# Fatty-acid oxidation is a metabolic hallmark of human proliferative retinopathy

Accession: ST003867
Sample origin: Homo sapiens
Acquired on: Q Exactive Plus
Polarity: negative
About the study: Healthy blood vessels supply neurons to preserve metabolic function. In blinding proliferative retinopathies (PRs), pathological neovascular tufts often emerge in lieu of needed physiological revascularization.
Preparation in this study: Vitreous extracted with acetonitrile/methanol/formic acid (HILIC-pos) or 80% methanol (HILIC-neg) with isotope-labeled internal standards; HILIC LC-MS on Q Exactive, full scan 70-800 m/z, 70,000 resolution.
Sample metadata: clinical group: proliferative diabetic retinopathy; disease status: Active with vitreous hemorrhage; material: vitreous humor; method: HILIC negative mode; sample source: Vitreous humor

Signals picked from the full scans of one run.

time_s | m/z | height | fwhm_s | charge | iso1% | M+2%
45 | 187.973 | 1.2e6 | 56 | - | - | -
45 | 85.027 | 1.9e5 | 36 | - | - | -
45 | 232.925 | 8.7e5 | 40 | - | - | -
45 | 182.979 | 2.5e5 | 48 | - | - | -
45 | 175.035 | 2.3e5 | 8 | - | - | -
45 | 187.977 | 1.6e5 | 41 | - | - | -
46 | 89.024 | 1.5e6 | 1 | - | - | -
46 | 175.050 | 2.2e5 | 11 | - | - | -
46 | 141.001 | 1.6e5 | 5 | - | - | -
47 | 89.024 | 1.5e6 | 5 | - | - | -
47 | 100.934 | 9.1e5 | 2 | - | - | -
47 | 211.010 | 1.9e5 | 38 | - | - | -
47 | 312.987 | 1.7e5 | 39 | - | - | -
47 | 177.040 | 1.2e6 | 13 | - | - | -
47 | 119.017 | 8.8e5 | 8 | - | - | -
47 | 330.998 | 2.1e5 | 38 | - | - | -
47 | 246.940 | 7.1e5 | 40 | - | - | -
47 | 124.012 | 1.7e5 | 42 | - | - | -
48 | 201.989 | 4.1e5 | 48 | - | - | -
48 | 141.001 | 1.6e5 | 3 | - | - | -
48 | 110.993 | 3.0e5 | 4 | - | - | -
49 | 100.934 | 1.0e6 | 4 | - | - | -
49 | 212.055 | 1.2e5 | 3 | - | - | -
49 | 155.947 | 3.9e5 | 58 | - | - | -
49 | 174.962 | 1.6e5 | 41 | - | - | -
49 | 116.972 | 1.5e5 | 5 | - | - | -
50 | 175.036 | 2.6e5 | 4 | - | - | -
50 | 254.961 | 2.4e5 | 64 | - | - | -
50 | 105.989 | 1.4e5 | 13 | - | - | -
50 | 257.046 | 3.7e5 | 81 | - | - | -
51 | 177.040 | 1.1e6 | 3 | - | - | -
51 | 113.022 | 6.3e5 | 5 | - | - | -
51 | 212.056 | 1.7e5 | 7 | - | - | -
52 | 287.044 | 1.6e5 | 37 | - | - | -
52 | 89.024 | 1.4e6 | 2 | - | - | -
52 | 345.014 | 2.5e5 | 45 | 1 | 12 | -
52 | 175.051 | 2.3e5 | 11 | - | - | -
53 | 174.955 | 6.8e5 | 58 | - | - | -
53 | 175.035 | 2.2e5 | 6 | - | - | -
53 | 141.001 | 1.8e5 | 3 | - | - | -
53 | 292.891 | 1.3e5 | 35 | - | - | -
54 | 110.993 | 3.1e5 | 4 | - | - | -
54 | 119.017 | 9.2e5 | 6 | - | - | -
54 | 156.944 | 2.9e5 | 45 | - | - | -
55 | 188.971 | 8.5e5 | 52 | - | - | -
55 | 233.047 | 2.2e5 | 42 | - | - | -
55 | 100.934 | 9.5e5 | 1 | - | - | -
56 | 96.977 | 1.5e5 | 15 | - | - | -
56 | 78.967 | 1.2e5 | 4 | - | - | -
56 | 141.001 | 2.0e5 | 16 | - | - | -
56 | 132.996 | 1.2e5 | 9 | - | - | -
57 | 695.316 | 5.7e5 | 3 | 1 | 35 | 9
57 | 127.001 | 4.2e5 | 27 | - | - | -
57 | 247.062 | 2.1e5 | 45 | - | - | -
57 | 190.992 | 1.5e5 | 21 | - | - | -
57 | 447.135 | 1.3e5 | 3 | - | - | -
57 | 165.041 | 3.9e5 | 10 | - | - | -
57 | 170.960 | 1.8e5 | 45 | - | - | -
58 | 564.346 | 6.8e5 | 3 | 1 | 43 | 11
58 | 169.963 | 2.9e5 | 48 | - | - | -
58 | 175.051 | 2.7e5 | 7 | - | - | -
58 | 175.036 | 2.3e5 | 8 | - | - | -
58 | 227.202 | 1.3e5 | 4 | - | - | -
59 | 313.079 | 2.6e5 | 5 | - | - | -
59 | 157.123 | 1.3e6 | 5 | 1 | 10 | -
59 | 242.176 | 8.6e5 | 7 | 1 | 14 | -
59 | 508.282 | 1.7e5 | 7 | 1 | 36 | -
60 | 367.213 | 2.9e5 | 2 | - | - | -
60 | 186.114 | 8.6e5 | 5 | 1 | 11 | -
60 | 325.250 | 1.8e5 | 5 | - | - | -
60 | 170.119 | 1.6e5 | 5 | - | - | -
60 | 226.181 | 1.5e5 | 13 | - | - | -
60 | 239.060 | 8.8e5 | 3 | - | - | -
60 | 386.328 | 3.6e5 | 4 | 1 | 21 | -
60 | 326.307 | 4.3e5 | 3 | 1 | 33 | -
60 | 223.028 | 4.0e5 | 10 | - | - | -
60 | 298.275 | 3.9e5 | 3 | 1 | 24 | -
60 | 358.297 | 2.4e5 | 4 | - | - | -
61 | 297.047 | 2.0e5 | 4 | - | - | -
62 | 208.073 | 1.2e6 | 52 | - | - | -
62 | 221.085 | 1.7e5 | 8 | - | - | -
62 | 174.059 | 2.6e5 | 10 | - | - | -
62 | 157.033 | 2.5e5 | 25 | - | - | -
62 | 291.102 | 2.0e5 | 9 | - | - | -
62 | 202.054 | 1.6e5 | 9 | - | - | -
62 | 401.218 | 1.4e5 | 2 | - | - | -
62 | 177.040 | 1.6e6 | 31 | 1 | 8 | -
62 | 267.036 | 7.4e5 | 54 | - | - | -
62 | 208.069 | 6.9e5 | 64 | - | - | -
62 | 241.108 | 3.1e5 | 10 | - | - | -
62 | 205.160 | 3.0e5 | 51 | - | - | -
62 | 299.150 | 2.6e5 | 9 | - | - | -
62 | 365.110 | 2.5e5 | 47 | - | - | -
62 | 221.155 | 2.2e5 | 7 | - | - | -
62 | 309.171 | 2.2e5 | 11 | - | - | -
62 | 371.172 | 1.7e5 | 9 | - | - | -
62 | 397.136 | 1.6e5 | 4 | - | - | -
62 | 313.166 | 1.6e5 | 8 | - | - | -
62 | 201.125 | 1.4e5 | 7 | - | - | -
62 | 283.155 | 1.4e5 | 3 | - | - | -
62 | 415.234 | 1.4e5 | 6 | - | - | -
62 | 317.197 | 1.3e5 | 3 | - | - | -
62 | 119.017 | 1.1e6 | 18 | - | - | -
62 | 195.051 | 2.3e5 | 12 | - | - | -
62 | 293.176 | 2.3e5 | 10 | - | - | -
62 | 255.124 | 1.6e5 | 9 | - | - | -
62 | 431.229 | 1.5e5 | 6 | - | - | -
62 | 256.236 | 1.4e5 | 26 | - | - | -
63 | 99.045 | 7.9e5 | 10 | - | - | -
63 | 139.077 | 2.4e5 | 10 | - | - | -
63 | 267.091 | 2.1e5 | 10 | - | - | -
63 | 129.056 | 2.0e5 | 14 | - | - | -
63 | 357.192 | 1.8e5 | 9 | - | - | -
63 | 105.019 | 1.7e5 | 13 | - | - | -
63 | 151.076 | 1.7e5 | 6 | - | - | -
63 | 283.119 | 1.4e5 | 9 | - | - | -
63 | 263.107 | 1.3e5 | 6 | - | - | -
63 | 285.101 | 1.6e6 | 50 | - | - | -
63 | 271.085 | 9.2e5 | 51 | - | - | -
63 | 113.061 | 5.4e5 | 11 | - | - | -
63 | 459.203 | 4.2e5 | 8 | 1 | 35 | -
63 | 185.082 | 4.1e5 | 9 | - | - | -
63 | 279.124 | 4.1e5 | 11 | 1 | 22 | -
63 | 351.094 | 3.8e5 | 45 | - | - | -
63 | 194.053 | 3.3e5 | 13 | - | - | -
63 | 205.054 | 3.2e5 | 14 | - | - | -
63 | 115.040 | 3.1e5 | 13 | - | - | -
63 | 487.306 | 3.0e5 | 6 | 1 | 29 | 28
63 | 514.324 | 2.8e5 | 4 | 1 | 29 | -
63 | 97.066 | 2.8e5 | 10 | - | - | -
63 | 169.017 | 2.7e5 | 28 | - | - | -
63 | 225.080 | 2.5e5 | 26 | - | - | -
63 | 315.145 | 2.5e5 | 10 | - | - | -
63 | 511.350 | 2.4e5 | 4 | 1 | 45 | -
63 | 385.178 | 2.3e5 | 7 | - | - | -
63 | 253.075 | 2.1e5 | 20 | - | - | -
63 | 343.177 | 1.7e5 | 7 | - | - | -
63 | 143.071 | 1.7e5 | 10 | - | - | -
63 | 137.061 | 1.7e5 | 11 | - | - | -
63 | 201.026 | 1.6e5 | 7 | - | - | -
63 | 327.145 | 1.5e5 | 7 | - | - | -
63 | 359.172 | 1.5e5 | 3 | - | - | -
63 | 347.172 | 1.5e5 | 3 | - | - | -
63 | 445.245 | 1.4e5 | 4 | - | - | -
63 | 510.312 | 1.7e6 | 7 | 1 | 30 | -
63 | 142.020 | 6.2e5 | 22 | - | - | -
63 | 299.117 | 6.1e5 | 38 | - | - | -
63 | 155.071 | 5.8e5 | 10 | - | - | -
63 | 527.345 | 5.6e5 | 4 | 1 | 29 | -
63 | 433.297 | 4.4e5 | 8 | - | - | -
63 | 99.006 | 4.2e5 | 84 | - | - | -
63 | 257.103 | 3.8e5 | 9 | - | - | -
63 | 317.161 | 3.6e5 | 9 | - | - | -
63 | 211.065 | 2.9e5 | 18 | - | - | -
63 | 133.066 | 2.3e5 | 8 | - | - | -
63 | 383.120 | 2.2e5 | 7 | - | - | -
63 | 253.108 | 2.0e5 | 10 | - | - | -
63 | 257.139 | 1.9e5 | 4 | - | - | -
63 | 223.020 | 1.9e5 | 18 | - | - | -
63 | 220.065 | 1.9e5 | 17 | - | - | -
63 | 327.182 | 1.8e5 | 7 | - | - | -
63 | 169.087 | 1.8e5 | 10 | - | - | -
63 | 243.124 | 1.6e5 | 8 | - | - | -
63 | 459.312 | 1.6e5 | 8 | - | - | -
63 | 195.103 | 1.6e5 | 7 | - | - | -
63 | 301.166 | 1.5e5 | 8 | - | - | -
63 | 414.255 | 1.4e5 | 5 | - | - | -
64 | 416.270 | 3.4e5 | 11 | 1 | 23 | -
64 | 373.187 | 2.6e5 | 7 | - | - | -
64 | 209.073 | 2.1e5 | 8 | - | - | -
64 | 334.144 | 1.7e5 | 6 | - | - | -
64 | 525.343 | 1.5e5 | 7 | - | - | -
64 | 432.265 | 1.4e5 | 4 | - | - | -
64 | 225.113 | 1.3e5 | 7 | - | - | -
64 | 229.108 | 1.2e5 | 10 | - | - | -
64 | 271.119 | 5.7e5 | 10 | 1 | 19 | -
64 | 329.161 | 3.6e5 | 10 | - | - | -
64 | 192.070 | 2.9e5 | 9 | - | - | -
64 | 259.155 | 2.3e5 | 8 | - | - | -
64 | 239.092 | 2.1e5 | 10 | - | - | -
64 | 262.231 | 1.9e5 | 12 | - | - | -
64 | 267.124 | 1.8e5 | 8 | - | - | -
64 | 375.203 | 1.5e5 | 4 | - | - | -
64 | 95.050 | 1.4e5 | 8 | - | - | -
64 | 127.051 | 1.3e5 | 6 | - | - | -
64 | 113.022 | 8.2e5 | 12 | - | - | -
64 | 475.225 | 4.2e5 | 10 | - | - | -
64 | 313.129 | 1.8e5 | 7 | - | - | -
64 | 90.986 | 1.4e6 | 1 | - | - | -
64 | 473.164 | 3.2e5 | 8 | 1 | 32 | -
64 | 331.176 | 2.1e5 | 6 | - | - | -
64 | 390.255 | 1.5e5 | 7 | - | - | -
65 | 286.185 | 5.8e5 | 9 | - | - | -
65 | 387.203 | 2.2e5 | 8 | - | - | -
65 | 331.140 | 2.2e5 | 7 | - | - | -
65 | 317.125 | 1.5e5 | 5 | - | - | -
65 | 417.213 | 1.4e5 | 4 | - | - | -
65 | 271.166 | 3.9e5 | 9 | - | - | -
65 | 407.281 | 2.9e5 | 7 | - | - | -
65 | 333.192 | 1.4e5 | 7 | - | - | -
66 | 129.061 | 5.2e5 | 1 | - | - | -
66 | 149.061 | 1.6e5 | 10 | - | - | -
66 | 171.139 | 1.3e5 | 22 | - | - | -
66 | 71.014 | 1.8e5 | 7 | - | - | -
66 | 403.198 | 1.6e5 | 7 | - | - | -
66 | 167.071 | 1.5e5 | 9 | - | - | -
66 | 227.092 | 1.4e5 | 5 | - | - | -
66 | 508.317 | 1.3e5 | 7 | - | - | -
66 | 239.129 | 1.3e5 | 7 | - | - | -
66 | 265.148 | 1.2e5 | 5 | - | - | -
66 | 289.129 | 1.7e5 | 8 | - | - | -
66 | 389.182 | 1.5e5 | 8 | - | - | -
66 | 136.991 | 1.3e5 | 3 | - | - | -
66 | 245.103 | 1.3e5 | 2 | - | - | -
66 | 445.200 | 4.4e5 | 10 | - | - | -
66 | 303.145 | 1.7e5 | 4 | - | - | -
66 | 143.021 | 1.5e5 | 9 | - | - | -
66 | 227.202 | 1.3e5 | 12 | - | - | -
67 | 100.934 | 9.4e5 | 10 | - | - | -
67 | 273.134 | 2.6e5 | 10 | - | - | -
67 | 259.119 | 1.7e5 | 9 | - | - | -
67 | 286.105 | 1.6e5 | 8 | - | - | -
67 | 217.072 | 1.3e5 | 7 | - | - | -
67 | 189.008 | 1.4e5 | 8 | - | - | -
67 | 232.979 | 2.9e5 | 56 | - | - | -
67 | 212.061 | 2.5e5 | 7 | - | - | -
67 | 345.156 | 2.9e5 | 10 | - | - | -
67 | 129.019 | 2.7e5 | 2 | - | - | -
67 | 186.077 | 1.6e5 | 7 | - | - | -
67 | 511.329 | 1.6e5 | 9 | - | - | -
68 | 90.986 | 1.4e6 | 2 | - | - | -
68 | 414.201 | 5.8e5 | 10 | - | - | -
68 | 201.077 | 5.7e5 | 10 | - | - | -
68 | 275.150 | 5.5e5 | 9 | - | - | -
68 | 287.114 | 4.1e5 | 9 | 1 | 11 | -
68 | 127.040 | 3.9e5 | 11 | - | - | -
68 | 175.036 | 2.6e5 | 3 | - | - | -
68 | 357.156 | 2.2e5 | 13 | - | - | -
68 | 333.156 | 2.1e5 | 7 | - | - | -
68 | 159.066 | 1.9e5 | 10 | - | - | -
68 | 366.073 | 1.8e5 | 7 | - | - | -
68 | 343.140 | 1.7e5 | 8 | - | - | -
68 | 494.302 | 1.6e5 | 10 | - | - | -
68 | 130.087 | 1.6e5 | 8 | - | - | -
68 | 211.084 | 1.1e6 | 9 | - | - | -
68 | 217.108 | 4.9e5 | 10 | - | - | -
68 | 450.176 | 4.6e5 | 7 | - | - | -
68 | 87.009 | 4.3e5 | 12 | - | - | -
68 | 199.109 | 3.7e5 | 10 | - | - | -
68 | 449.174 | 3.6e5 | 10 | - | - | -
68 | 451.214 | 2.5e5 | 6 | - | - | -
68 | 215.093 | 2.3e5 | 10 | - | - | -
68 | 301.130 | 2.1e5 | 9 | - | - | -
68 | 233.103 | 1.9e5 | 3 | - | - | -
68 | 355.168 | 1.6e5 | 7 | - | - | -
68 | 157.051 | 1.4e5 | 6 | - | - | -
68 | 199.098 | 1.3e5 | 8 | - | - | -
68 | 213.113 | 1.2e5 | 6 | - | - | -
68 | 112.052 | 1.3e6 | 1 | - | - | -
68 | 97.029 | 2.2e5 | 11 | - | - | -
68 | 111.045 | 2.2e5 | 10 | - | - | -
68 | 201.113 | 1.6e5 | 3 | - | - | -
68 | 291.145 | 1.5e5 | 1 | - | - | -
68 | 446.203 | 1.2e5 | 4 | - | - | -
69 | 89.024 | 1.7e6 | 1 | - | - | -
69 | 178.087 | 2.0e5 | 29 | - | - | -
69 | 331.192 | 1.3e5 | 6 | - | - | -
69 | 451.171 | 1.2e5 | 7 | - | - | -
69 | 129.019 | 4.5e5 | 2 | - | - | -
69 | 175.051 | 2.5e5 | 6 | - | - | -
69 | 111.082 | 1.4e5 | 4 | - | - | -
70 | 239.033 | 2.7e5 | 8 | - | - | -
70 | 175.061 | 2.0e5 | 10 | - | - | -
70 | 181.010 | 1.6e5 | 20 | - | - | -
70 | 231.088 | 1.5e5 | 8 | - | - | -
70 | 115.004 | 1.5e5 | 3 | - | - | -
70 | 361.182 | 3.5e5 | 7 | 1 | 30 | -
70 | 175.035 | 2.3e5 | 8 | - | - | -
70 | 83.014 | 1.4e5 | 2 | - | - | -
71 | 149.001 | 4.7e5 | 7 | - | - | -
71 | 71.014 | 2.6e5 | 5 | - | - | -
71 | 145.051 | 2.2e5 | 11 | - | - | -
71 | 261.138 | 2.0e5 | 4 | - | - | -
71 | 168.963 | 1.4e6 | 17 | - | - | -
71 | 256.989 | 1.3e5 | 5 | - | - | -
71 | 233.924 | 1.3e5 | 5 | - | - | -
72 | 146.025 | 2.8e5 | 8 | - | - | -
72 | 115.004 | 2.3e5 | 2 | - | - | -
72 | 175.051 | 2.2e5 | 7 | - | - | -
72 | 156.067 | 1.4e5 | 4 | - | - | -
72 | 83.014 | 1.6e5 | 2 | - | - | -
73 | 110.993 | 4.1e5 | 7 | - | - | -
73 | 113.036 | 1.3e5 | 11 | - | - | -
73 | 151.059 | 1.3e6 | 4 | - | - | -
73 | 100.934 | 1.1e6 | 7 | - | - | -
73 | 208.935 | 1.4e5 | 8 | - | - | -
73 | 212.061 | 2.8e5 | 2 | - | - | -
73 | 298.138 | 2.0e5 | 11 | - | - | -
74 | 211.073 | 3.1e5 | 10 | - | - | -
74 | 71.014 | 3.0e5 | 3 | - | - | -
74 | 152.055 | 4.6e5 | 9 | - | - | -
74 | 198.966 | 2.2e5 | 20 | - | - | -
75 | 151.059 | 1.6e6 | 2 | - | - | -
75 | 453.157 | 6.0e5 | 8 | 1 | 34 | -
75 | 145.014 | 1.7e6 | 10 | - | - | -
75 | 197.068 | 5.0e5 | 9 | - | - | -
75 | 133.051 | 3.5e5 | 10 | - | - | -
75 | 107.038 | 1.6e5 | 4 | - | - | -
75 | 112.048 | 1.4e5 | 3 | - | - | -
76 | 297.135 | 1.1e6 | 12 | - | - | -
76 | 148.041 | 5.4e5 | 8 | - | - | -
76 | 181.054 | 2.1e5 | 11 | - | - | -
76 | 204.088 | 2.1e5 | 11 | - | - | -
76 | 78.967 | 1.9e5 | 2 | - | - | -
76 | 128.055 | 6.4e5 | 7 | - | - | -
76 | 333.111 | 1.3e5 | 7 | - | - | -
76 | 113.055 | 1.0e6 | 3 | - | - | -
76 | 99.009 | 5.9e5 | 9 | - | - | -
76 | 175.051 | 2.2e5 | 2 | - | - | -
76 | 247.041 | 6.4e5 | 62 | - | - | -
76 | 130.944 | 5.0e5 | 50 | - | - | -
76 | 71.014 | 4.7e5 | 2 | - | - | -
76 | 115.004 | 3.3e5 | 5 | - | - | -
77 | 109.996 | 8.2e5 | 7 | - | - | -
77 | 149.082 | 2.6e5 | 10 | - | - | -
77 | 261.057 | 2.3e5 | 15 | - | - | -
77 | 112.048 | 1.9e5 | 2 | - | - | -
77 | 205.036 | 1.1e6 | 9 | 1 | 11 | -
77 | 119.017 | 9.9e5 | 13 | 1 | 4 | -
77 | 267.054 | 1.9e5 | 9 | - | - | -
77 | 95.980 | 3.4e5 | 15 | - | - | -
77 | 175.036 | 2.1e5 | 3 | - | - | -
78 | 75.009 | 1.3e6 | 4 | - | - | -
78 | 100.934 | 1.3e6 | 6 | - | - | -
78 | 115.004 | 2.6e5 | 1 | - | - | -
78 | 96.977 | 2.5e5 | 10 | - | - | -
78 | 249.038 | 2.5e5 | 30 | - | - | -
78 | 83.014 | 2.5e5 | 6 | - | - | -
78 | 111.009 | 3.2e5 | 12 | - | - | -
78 | 78.967 | 2.3e5 | 9 | - | - | -
78 | 221.067 | 1.8e5 | 7 | - | - | -
78 | 221.085 | 1.5e5 | 7 | - | - | -
78 | 100.934 | 1.1e6 | 1 | - | - | -
78 | 125.036 | 6.2e5 | 17 | - | - | -
78 | 71.014 | 5.5e5 | 2 | - | - | -
78 | 173.009 | 3.1e5 | 8 | - | - | -
78 | 147.066 | 1.6e5 | 13 | - | - | -
78 | 135.066 | 1.1e6 | 7 | - | - | -
78 | 117.001 | 1.7e5 | 19 | - | - | -
79 | 83.014 | 2.5e5 | 2 | - | - | -
79 | 218.986 | 1.3e5 | 4 | - | - | -
79 | 75.009 | 1.6e6 | 1 | - | - | -
79 | 113.055 | 1.4e6 | 3 | - | - | -
79 | 115.004 | 2.2e5 | 2 | - | - | -
79 | 124.012 | 1.9e5 | 13 | - | - | -
79 | 103.040 | 2.0e5 | 7 | - | - | -
79 | 175.035 | 1.9e5 | 2 | - | - | -
79 | 132.996 | 1.5e5 | 2 | - | - | -
79 | 121.051 | 1.1e6 | 4 | - | - | -
79 | 112.048 | 2.4e5 | 4 | - | - | -
79 | 87.045 | 1.4e5 | 9 | - | - | -
80 | 110.993 | 5.6e5 | 8 | - | - | -
80 | 176.976 | 1.7e5 | 21 | - | - | -
80 | 105.989 | 1.2e5 | 4 | - | - | -
80 | 135.066 | 1.2e6 | 5 | - | - | -
80 | 207.087 | 1.2e6 | 11 | - | - | -
80 | 161.046 | 7.3e5 | 13 | 1 | 6 | -
80 | 77.970 | 2.9e5 | 14 | - | - | -
80 | 195.088 | 1.7e5 | 11 | - | - | -
80 | 148.989 | 1.7e5 | 14 | - | - | -
80 | 75.009 | 1.7e6 | 3 | - | - | -
80 | 109.996 | 8.7e5 | 6 | - | - | -
80 | 267.108 | 5.6e5 | 14 | - | - | -
80 | 175.036 | 2.2e5 | 4 | - | - | -
80 | 91.985 | 2.0e5 | 10 | - | - | -
80 | 101.934 | 1.6e5 | 21 | - | - | -
80 | 103.015 | 1.5e5 | 6 | - | - | -
80 | 92.982 | 1.3e5 | 7 | - | - | -
81 | 193.072 | 6.4e5 | 11 | - | - | -
81 | 115.921 | 2.1e5 | 20 | - | - | -
81 | 190.999 | 1.3e5 | 3 | - | - | -
81 | 129.031 | 1.3e6 | 2 | - | - | -
81 | 282.058 | 1.3e5 | 7 | - | - | -
82 | 83.014 | 2.7e5 | 2 | - | - | -
82 | 103.040 | 1.9e5 | 5 | - | - | -
82 | 163.052 | 1.4e5 | 14 | - | - | -
82 | 511.328 | 1.3e5 | 2 | - | - | -
82 | 111.000 | 1.6e5 | 13 | - | - | -
82 | 281.055 | 1.1e6 | 11 | - | - | -
82 | 71.014 | 8.4e5 | 5 | - | - | -
82 | 113.049 | 4.4e5 | 11 | - | - | -
82 | 190.992 | 1.5e5 | 8 | - | - | -
82 | 90.028 | 1.2e5 | 3 | - | - | -
82 | 83.036 | 1.8e5 | 9 | - | - | -
83 | 202.072 | 5.1e5 | 12 | - | - | -
83 | 163.007 | 4.0e5 | 4 | - | - | -
83 | 174.041 | 3.6e5 | 9 | - | - | -
83 | 153.056 | 1.6e5 | 8 | - | - | -
83 | 177.023 | 1.5e5 | 8 | - | - | -
83 | 75.009 | 1.5e6 | 3 | - | - | -
